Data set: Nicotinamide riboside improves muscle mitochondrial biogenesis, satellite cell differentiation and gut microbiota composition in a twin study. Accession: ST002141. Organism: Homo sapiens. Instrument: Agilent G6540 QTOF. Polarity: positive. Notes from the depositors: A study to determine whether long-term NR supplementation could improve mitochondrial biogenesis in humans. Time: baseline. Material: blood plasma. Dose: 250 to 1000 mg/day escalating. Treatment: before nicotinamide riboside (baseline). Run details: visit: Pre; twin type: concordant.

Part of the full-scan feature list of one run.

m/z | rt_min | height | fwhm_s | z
157.134 | 0.59 | 9.1e2 | 6 | -
480.211 | 0.59 | 9.0e2 | 3 | -
363.313 | 0.59 | 7.7e2 | 4 | -
868.432 | 0.59 | 7.0e2 | 9 | -
256.227 | 0.59 | 5.8e2 | 4 | -
176.142 | 0.59 | 5.5e2 | 13 | -
998.486 | 0.59 | 5.2e2 | 4 | -
582.247 | 0.60 | 1.8e3 | 3 | -
155.117 | 0.60 | 1.2e3 | 4 | -
428.340 | 0.60 | 9.8e2 | 7 | -
615.486 | 0.60 | 8.7e2 | 8 | -
239.147 | 0.60 | 8.3e2 | 5 | -
182.191 | 0.61 | 1.9e3 | 2 | -
158.118 | 0.61 | 1.8e3 | 6 | -
331.130 | 0.61 | 1.8e3 | 5 | -
137.071 | 0.61 | 7.4e2 | 5 | -
289.293 | 0.61 | 6.0e2 | 4 | -
279.163 | 0.61 | 5.5e2 | 5 | -
1232.612 | 0.61 | 5.1e2 | 4 | -
372.223 | 0.62 | 1.9e3 | 2 | -
140.107 | 0.62 | 1.7e3 | 5 | -
182.154 | 0.62 | 1.4e3 | 4 | -
402.358 | 0.62 | 1.3e3 | 2 | -
243.136 | 0.62 | 8.2e2 | 7 | -
195.186 | 0.62 | 6.5e2 | 4 | -
530.211 | 0.62 | 6.2e2 | 4 | -
746.561 | 0.62 | 5.0e2 | 4 | -
222.114 | 0.63 | 2.1e3 | 2 | -
324.134 | 0.63 | 1.7e3 | 3 | -
316.176 | 0.63 | 1.6e3 | 2 | -
237.232 | 0.63 | 8.9e2 | 4 | -
956.474 | 0.63 | 6.8e2 | 7 | -
334.306 | 0.63 | 5.1e2 | 4 | -
226.159 | 0.64 | 1.4e3 | 4 | -
687.225 | 0.64 | 1.4e3 | 3 | -
169.098 | 0.64 | 1.3e3 | 4 | -
123.116 | 0.64 | 1.2e3 | 2 | -
168.103 | 0.64 | 1.2e3 | 4 | -
540.496 | 0.64 | 1.1e3 | 2 | -
707.490 | 0.64 | 9.9e2 | 4 | -
369.347 | 0.64 | 8.4e2 | 2 | -
154.085 | 0.64 | 7.4e2 | 4 | -
309.299 | 0.64 | 6.0e2 | 7 | -
709.282 | 0.65 | 2.2e3 | 2 | -
900.682 | 0.65 | 2.1e3 | 2 | -
178.159 | 0.65 | 2.0e3 | 2 | -
226.217 | 0.65 | 1.2e3 | 3 | -
703.202 | 0.65 | 1.1e3 | 4 | -
229.198 | 0.65 | 1.1e3 | 3 | -
600.253 | 0.65 | 7.1e2 | 4 | -
243.207 | 0.65 | 6.9e2 | 7 | -
679.511 | 0.65 | 6.2e2 | 5 | -
198.186 | 0.65 | 5.4e2 | 4 | -
978.502 | 0.65 | 5.1e2 | 2 | -
172.170 | 0.66 | 1.2e3 | 2 | -
166.063 | 0.70 | 1.2e3 | 5 | -
596.328 | 0.70 | 9.4e2 | 2 | -
422.329 | 0.71 | 2.0e3 | 3 | -
476.307 | 0.71 | 1.9e3 | 2 | -
520.333 | 0.71 | 1.8e3 | 4 | -
1487.090 | 0.71 | 1.4e3 | 2 | -
239.149 | 0.71 | 1.1e3 | 10 | -
133.085 | 0.71 | 8.3e2 | 4 | -
126.091 | 0.72 | 2.2e3 | 2 | -
1559.132 | 0.72 | 1.6e3 | 2 | -
1584.145 | 0.72 | 1.1e3 | 2 | -
196.169 | 0.72 | 9.9e2 | 4 | -
570.308 | 0.73 | 2.2e3 | 2 | -
738.542 | 0.73 | 2.2e3 | 2 | 1
1482.089 | 0.73 | 2.0e3 | 3 | -
583.256 | 0.73 | 1.8e3 | 2 | -
1484.100 | 0.73 | 1.7e3 | 3 | -
1390.831 | 0.73 | 1.7e3 | 2 | -
300.202 | 0.73 | 1.6e3 | 5 | -
581.238 | 0.73 | 1.3e3 | 2 | -
89.060 | 0.73 | 1.3e3 | 3 | -
390.264 | 0.73 | 5.7e2 | 4 | -
262.252 | 0.73 | 4.7e2 | 3 | -
823.621 | 0.74 | 1.0e3 | 6 | -
825.571 | 0.74 | 8.4e2 | 5 | -
585.478 | 0.74 | 5.0e2 | 5 | -
848.559 | 0.74 | 4.4e2 | 11 | -
1522.085 | 0.75 | 2.3e3 | 2 | 1
1548.105 | 0.75 | 1.8e3 | 4 | 1
802.596 | 0.75 | 1.6e3 | 4 | 1
1525.111 | 0.75 | 1.6e3 | 3 | -
312.159 | 0.75 | 7.6e2 | 11 | -
354.266 | 0.75 | 6.9e2 | 3 | -
672.528 | 0.75 | 4.8e2 | 4 | -
123.117 | 0.76 | 1.6e3 | 2 | -
820.526 | 0.76 | 1.5e3 | 6 | 1
300.290 | 0.76 | 1.1e3 | 2 | -
1498.091 | 0.76 | 8.7e2 | 5 | 1
665.301 | 0.76 | 6.1e2 | 3 | -
122.056 | 0.76 | 5.5e2 | 7 | -
836.541 | 0.76 | 5.1e2 | 6 | -
396.357 | 0.76 | 4.0e2 | 4 | -
702.538 | 0.77 | 1.1e3 | 6 | 1
441.792 | 0.77 | 9.5e2 | 4 | -
150.127 | 0.77 | 7.7e2 | 14 | -
148.112 | 0.77 | 6.7e2 | 19 | -
802.537 | 0.77 | 6.2e2 | 4 | -
185.104 | 0.77 | 5.3e2 | 6 | -
125.091 | 0.77 | 4.6e2 | 6 | -
331.268 | 0.78 | 9.8e2 | 3 | -
385.309 | 0.78 | 5.5e2 | 3 | -
882.568 | 0.78 | 4.4e2 | 4 | -
688.520 | 0.78 | 4.3e2 | 12 | -
288.290 | 0.79 | 2.0e3 | 10 | -
341.253 | 0.79 | 1.9e3 | 4 | -
540.447 | 0.79 | 1.7e3 | 53 | -
123.099 | 0.79 | 1.1e3 | 9 | -
680.349 | 0.79 | 1.0e3 | 3 | -
168.066 | 0.79 | 8.0e2 | 9 | -
391.342 | 0.79 | 6.3e2 | 26 | -
533.443 | 0.79 | 6.2e2 | 16 | -
200.165 | 0.79 | 5.0e2 | 12 | -
716.526 | 0.80 | 2.3e3 | 4 | 1
336.319 | 0.80 | 1.5e3 | 17 | -
266.224 | 0.80 | 7.6e2 | 7 | -
516.418 | 0.80 | 7.5e2 | 15 | -
710.207 | 0.80 | 5.3e2 | 15 | -
244.191 | 0.81 | 2.1e3 | 18 | -
380.337 | 0.81 | 2.0e3 | 155 | -
332.262 | 0.81 | 2.0e3 | 2 | -
364.341 | 0.81 | 1.6e3 | 20 | 1
226.159 | 0.81 | 1.4e3 | 38 | -
226.181 | 0.81 | 1.3e3 | 20 | -
409.372 | 0.81 | 8.0e2 | 27 | -
364.250 | 0.81 | 6.4e2 | 4 | -
319.283 | 0.81 | 6.0e2 | 7 | -
538.538 | 0.81 | 5.5e2 | 15 | -
429.337 | 0.81 | 3.9e2 | 5 | -
155.118 | 0.81 | 3.8e2 | 4 | -
257.176 | 0.82 | 1.0e3 | 2 | -
649.251 | 0.82 | 8.2e2 | 10 | -
243.208 | 0.82 | 8.0e2 | 7 | -
174.114 | 0.82 | 7.3e2 | 4 | -
58.065 | 0.82 | 7.2e2 | 2 | -
207.076 | 0.83 | 2.0e3 | 2 | -
584.262 | 0.83 | 1.6e3 | 9 | -
213.196 | 0.83 | 7.1e2 | 9 | -
210.160 | 0.83 | 5.8e2 | 9 | -
131.162 | 0.83 | 5.2e2 | 5 | -
181.171 | 0.83 | 4.9e2 | 4 | -
532.440 | 0.84 | 1.8e3 | 17 | -
319.130 | 0.84 | 1.5e3 | 4 | -
386.290 | 0.84 | 1.4e3 | 3 | -
384.347 | 0.84 | 1.4e3 | 18 | -
146.061 | 0.84 | 1.1e3 | 4 | -
716.352 | 0.84 | 1.0e3 | 4 | -
378.327 | 0.84 | 7.0e2 | 9 | -
747.610 | 0.84 | 6.2e2 | 4 | -
384.276 | 0.84 | 6.0e2 | 5 | -
470.387 | 0.84 | 5.4e2 | 4 | -
243.133 | 0.84 | 4.8e2 | 6 | -
171.150 | 0.84 | 4.5e2 | 7 | -
658.510 | 0.86 | 1.1e3 | 30 | -
707.537 | 0.86 | 4.4e2 | 4 | -
199.180 | 0.86 | 4.1e2 | 9 | -
466.354 | 0.87 | 1.4e3 | 4 | -
422.345 | 0.87 | 8.5e2 | 7 | -
333.300 | 0.87 | 7.6e2 | 16 | -
1383.830 | 0.87 | 6.5e2 | 2 | -
109.076 | 0.87 | 6.4e2 | 9 | -
1386.856 | 0.87 | 5.6e2 | 2 | 1
116.071 | 0.88 | 2.4e3 | 2 | -
138.092 | 0.88 | 1.8e3 | 4 | -
1358.830 | 0.88 | 1.8e3 | 3 | 1
541.450 | 0.88 | 7.3e2 | 18 | -
462.319 | 0.88 | 5.1e2 | 11 | -
280.238 | 0.88 | 5.0e2 | 6 | -
372.344 | 0.88 | 4.9e2 | 7 | -
444.368 | 0.89 | 2.2e3 | 4 | -
775.577 | 0.89 | 1.8e3 | 6 | -
105.954 | 0.89 | 1.5e3 | 18 | -
102.091 | 0.89 | 1.5e3 | 2 | -
199.127 | 0.89 | 1.1e3 | 6 | -
287.234 | 0.89 | 8.9e2 | 6 | -
182.153 | 0.89 | 5.9e2 | 5 | -
262.253 | 0.89 | 5.4e2 | 23 | -
599.249 | 0.89 | 4.9e2 | 5 | -
720.345 | 0.89 | 4.6e2 | 3 | -
349.292 | 0.89 | 4.5e2 | 6 | -
600.259 | 0.90 | 1.0e3 | 4 | -
302.120 | 0.90 | 9.0e2 | 11 | -
464.337 | 0.90 | 8.6e2 | 3 | -
667.253 | 0.90 | 5.9e2 | 3 | -
623.250 | 0.90 | 5.6e2 | 3 | -
137.071 | 0.90 | 5.1e2 | 14 | -
230.176 | 0.90 | 4.5e2 | 7 | -
430.367 | 0.90 | 4.0e2 | 7 | -
408.331 | 0.90 | 3.9e2 | 7 | -
139.123 | 0.91 | 2.2e3 | 4 | -
923.013 | 0.91 | 2.0e3 | 21 | -
96.044 | 0.91 | 1.8e3 | 2 | -
440.338 | 0.91 | 1.3e3 | 3 | -
157.137 | 0.91 | 7.6e2 | 13 | -
190.118 | 0.91 | 6.2e2 | 4 | -
171.148 | 0.91 | 5.7e2 | 4 | -
803.607 | 0.92 | 1.9e3 | 5 | 1
439.382 | 0.92 | 1.6e3 | 45 | 1
755.360 | 0.92 | 1.3e3 | 4 | -
827.695 | 0.92 | 1.1e3 | 4 | -
738.354 | 0.92 | 9.1e2 | 4 | 1
444.313 | 0.92 | 8.5e2 | 2 | -
557.446 | 0.92 | 7.7e2 | 15 | -
639.224 | 0.92 | 6.0e2 | 4 | -
142.097 | 0.92 | 6.0e2 | 11 | -
456.334 | 0.92 | 5.9e2 | 2 | -
672.524 | 0.92 | 5.4e2 | 33 | -
354.337 | 0.92 | 5.3e2 | 7 | -
791.597 | 0.92 | 4.0e2 | 5 | -
352.319 | 0.92 | 3.8e2 | 5 | -
797.651 | 0.93 | 2.3e3 | 5 | 1
129.102 | 0.93 | 2.0e3 | 4 | -
453.344 | 0.93 | 1.9e3 | 4 | -
833.646 | 0.93 | 1.3e3 | 5 | -
243.135 | 0.93 | 9.9e2 | 9 | -
371.328 | 0.93 | 9.7e2 | 4 | -
361.139 | 0.93 | 9.5e2 | 2 | -
448.306 | 0.93 | 9.4e2 | 3 | -
134.081 | 0.93 | 8.8e2 | 2 | -
835.664 | 0.93 | 8.3e2 | 5 | -
385.350 | 0.93 | 6.7e2 | 18 | -
831.635 | 0.93 | 6.5e2 | 3 | -
849.625 | 0.93 | 5.0e2 | 4 | -
234.100 | 0.93 | 4.6e2 | 5 | -
145.098 | 0.94 | 2.0e3 | 2 | -
466.248 | 0.94 | 1.5e3 | 3 | 2
527.434 | 0.94 | 1.2e3 | 39 | -
380.091 | 0.94 | 1.2e3 | 2 | -
707.597 | 0.94 | 9.3e2 | 7 | -
242.222 | 0.94 | 7.7e2 | 16 | -
825.680 | 0.94 | 5.8e2 | 4 | -
257.221 | 0.94 | 5.5e2 | 8 | -
182.985 | 0.94 | 5.5e2 | 5 | -
289.294 | 0.94 | 5.4e2 | 4 | -
924.015 | 0.94 | 4.3e2 | 15 | -
484.380 | 0.94 | 4.1e2 | 5 | -
781.618 | 0.95 | 2.1e3 | 5 | -
771.634 | 0.95 | 1.3e3 | 4 | -
833.653 | 0.95 | 1.1e3 | 7 | -
779.603 | 0.95 | 1.1e3 | 5 | -
777.587 | 0.95 | 1.1e3 | 7 | 1
497.424 | 0.95 | 8.1e2 | 26 | -
391.284 | 0.95 | 7.3e2 | 26 | -
820.593 | 0.95 | 5.9e2 | 4 | -
283.175 | 0.95 | 4.8e2 | 9 | -
178.159 | 0.95 | 4.2e2 | 9 | -
435.178 | 0.95 | 3.9e2 | 5 | -
153.101 | 0.95 | 3.9e2 | 9 | -
428.339 | 0.96 | 1.5e3 | 6 | -
490.228 | 0.96 | 8.2e2 | 4 | -
772.628 | 0.96 | 7.6e2 | 5 | -
496.172 | 0.96 | 7.4e2 | 5 | -
565.567 | 0.96 | 6.5e2 | 20 | -
145.076 | 0.96 | 4.2e2 | 5 | -
350.327 | 0.97 | 2.3e3 | 19 | 1
677.559 | 0.97 | 1.9e3 | 5 | -
132.102 | 0.97 | 1.9e3 | 38 | -
451.164 | 0.97 | 1.2e3 | 5 | -
312.326 | 0.97 | 1.2e3 | 19 | -
337.142 | 0.97 | 1.0e3 | 13 | -
773.648 | 0.97 | 9.6e2 | 5 | -
109.076 | 0.97 | 6.4e2 | 6 | -
346.132 | 0.97 | 6.3e2 | 6 | -
223.217 | 0.97 | 4.2e2 | 5 | -
688.516 | 0.97 | 4.2e2 | 7 | -
170.153 | 0.97 | 3.9e2 | 4 | -
330.228 | 0.98 | 1.9e3 | 4 | -
537.535 | 0.98 | 1.1e3 | 19 | -
745.615 | 0.98 | 1.0e3 | 5 | -
167.056 | 0.98 | 1.0e3 | 6 | -
157.135 | 0.98 | 9.1e2 | 4 | -
741.584 | 0.98 | 5.9e2 | 2 | -
326.196 | 0.98 | 5.4e2 | 5 | -
749.555 | 0.98 | 5.2e2 | 4 | -
366.373 | 0.98 | 3.8e2 | 13 | -
755.606 | 0.99 | 2.2e3 | 5 | 1
241.093 | 0.99 | 1.8e3 | 3 | -
743.605 | 0.99 | 1.5e3 | 4 | 1
114.055 | 0.99 | 1.2e3 | 11 | -
227.175 | 0.99 | 1.1e3 | 6 | -
340.350 | 0.99 | 7.8e2 | 11 | -
378.323 | 0.99 | 6.5e2 | 4 | -
90.935 | 0.99 | 5.8e2 | 9 | -
358.092 | 0.99 | 5.3e2 | 4 | -
111.092 | 0.99 | 5.2e2 | 13 | -
410.291 | 1.00 | 2.3e3 | 2 | -
751.571 | 1.00 | 1.7e3 | 4 | 1
331.237 | 1.00 | 1.2e3 | 4 | -
753.588 | 1.00 | 1.1e3 | 5 | 1
293.244 | 1.00 | 8.2e2 | 4 | -
266.222 | 1.00 | 7.5e2 | 10 | -
229.198 | 1.00 | 6.8e2 | 17 | -
426.361 | 1.00 | 4.3e2 | 6 | -
484.399 | 1.00 | 4.0e2 | 10 | -
675.674 | 1.00 | 3.8e2 | 3 | -
144.138 | 1.01 | 2.0e3 | 3 | -
282.279 | 1.01 | 8.9e2 | 35 | -
100.112 | 1.01 | 8.1e2 | 2 | -
195.080 | 1.01 | 7.3e2 | 3 | -
288.290 | 1.02 | 1.8e3 | 28 | -
713.556 | 1.02 | 5.8e2 | 4 | -
804.555 | 1.02 | 5.5e2 | 4 | -
528.433 | 1.02 | 4.8e2 | 9 | -
741.530 | 1.03 | 2.1e3 | 6 | -
723.541 | 1.03 | 1.6e3 | 7 | 1
308.186 | 1.03 | 1.3e3 | 6 | -
707.492 | 1.03 | 8.5e2 | 20 | -
1432.154 | 1.03 | 8.4e2 | 4 | 1
793.465 | 1.03 | 6.8e2 | 5 | -
173.164 | 1.03 | 6.7e2 | 3 | -
1430.141 | 1.03 | 5.7e2 | 3 | 1
155.118 | 1.03 | 5.0e2 | 15 | -
208.133 | 1.03 | 4.9e2 | 15 | -
213.198 | 1.03 | 4.8e2 | 5 | -
1461.142 | 1.03 | 3.9e2 | 4 | 1
132.066 | 1.04 | 7.9e2 | 2 | -
828.434 | 1.04 | 6.7e2 | 9 | 1
729.521 | 1.04 | 5.3e2 | 4 | -
739.516 | 1.05 | 1.6e3 | 5 | 1
227.128 | 1.05 | 1.6e3 | 2 | -
779.536 | 1.05 | 1.2e3 | 4 | -
243.288 | 1.05 | 1.0e3 | 27 | -
1402.110 | 1.05 | 8.5e2 | 4 | 1
792.462 | 1.05 | 7.9e2 | 5 | -
289.216 | 1.05 | 6.4e2 | 4 | -
790.449 | 1.05 | 6.1e2 | 5 | -
156.113 | 1.05 | 4.6e2 | 5 | -
180.066 | 1.06 | 2.3e3 | 3 | -
699.543 | 1.06 | 1.9e3 | 6 | 1
377.326 | 1.06 | 1.2e3 | 76 | -
420.225 | 1.06 | 4.6e2 | 5 | -
178.159 | 1.06 | 4.5e2 | 4 | -
394.206 | 1.07 | 1.1e3 | 5 | -
273.217 | 1.07 | 8.5e2 | 5 | -
199.130 | 1.07 | 7.9e2 | 16 | -
113.107 | 1.07 | 7.3e2 | 5 | -
730.025 | 1.07 | 4.5e2 | 4 | 2
185.166 | 1.07 | 3.9e2 | 8 | -
829.680 | 1.07 | 3.8e2 | 8 | -
687.543 | 1.08 | 2.1e3 | 5 | 1
356.191 | 1.08 | 1.3e3 | 3 | -
251.104 | 1.08 | 1.2e3 | 2 | -
398.374 | 1.08 | 8.7e2 | 13 | -
1376.091 | 1.08 | 8.0e2 | 3 | 1
1378.107 | 1.08 | 6.2e2 | 4 | 1
803.663 | 1.08 | 4.4e2 | 4 | -
157.170 | 1.08 | 4.0e2 | 6 | -
562.420 | 1.08 | 3.8e2 | 4 | -
248.169 | 1.09 | 2.0e3 | 2 | -
713.499 | 1.09 | 9.3e2 | 4 | 1
382.261 | 1.09 | 6.5e2 | 2 | -
767.573 | 1.09 | 3.9e2 | 4 | -
370.249 | 1.10 | 1.4e3 | 3 | 1
697.523 | 1.10 | 1.1e3 | 6 | 1
414.302 | 1.10 | 8.1e2 | 6 | -
794.610 | 1.10 | 5.9e2 | 5 | -
234.222 | 1.10 | 5.8e2 | 6 | -
659.514 | 1.10 | 5.6e2 | 24 | -
243.134 | 1.10 | 5.2e2 | 16 | -
290.286 | 1.10 | 5.0e2 | 6 | -
280.237 | 1.10 | 4.5e2 | 6 | -
827.667 | 1.10 | 3.9e2 | 7 | -
584.473 | 1.11 | 1.4e3 | 29 | -
363.311 | 1.11 | 7.5e2 | 17 | -
271.200 | 1.11 | 6.9e2 | 2 | -
316.321 | 1.11 | 6.0e2 | 17 | -
566.428 | 1.11 | 6.0e2 | 4 | -
309.297 | 1.11 | 5.6e2 | 24 | -
227.212 | 1.11 | 3.9e2 | 7 | -
484.393 | 1.11 | 3.9e2 | 6 | -
432.312 | 1.12 | 1.6e3 | 5 | 1
584.262 | 1.12 | 6.4e2 | 12 | -
193.143 | 1.12 | 5.4e2 | 3 | -
354.332 | 1.12 | 4.8e2 | 6 | -
708.496 | 1.12 | 4.8e2 | 24 | -
695.510 | 1.12 | 4.7e2 | 5 | -
352.323 | 1.12 | 4.2e2 | 5 | -
330.228 | 1.13 | 1.2e3 | 4 | -
239.148 | 1.13 | 9.1e2 | 10 | -
226.179 | 1.13 | 8.2e2 | 16 | -
434.781 | 1.13 | 7.1e2 | 7 | -
283.173 | 1.13 | 5.9e2 | 5 | -
196.145 | 1.13 | 5.0e2 | 6 | -
171.149 | 1.13 | 4.7e2 | 18 | -
328.210 | 1.13 | 4.6e2 | 6 | -
58.065 | 1.13 | 3.8e2 | 6 | -
645.494 | 1.14 | 2.2e3 | 4 | 1
164.103 | 1.14 | 2.0e3 | 3 | -
142.096 | 1.14 | 6.2e2 | 13 | -
210.160 | 1.14 | 6.1e2 | 9 | -
153.139 | 1.14 | 4.8e2 | 13 | -
426.360 | 1.14 | 4.1e2 | 6 | -
342.228 | 1.14 | 3.9e2 | 4 | -
496.420 | 1.15 | 2.3e3 | 34 | -
645.498 | 1.15 | 1.5e3 | 6 | 1
122.081 | 1.15 | 5.6e2 | 9 | -
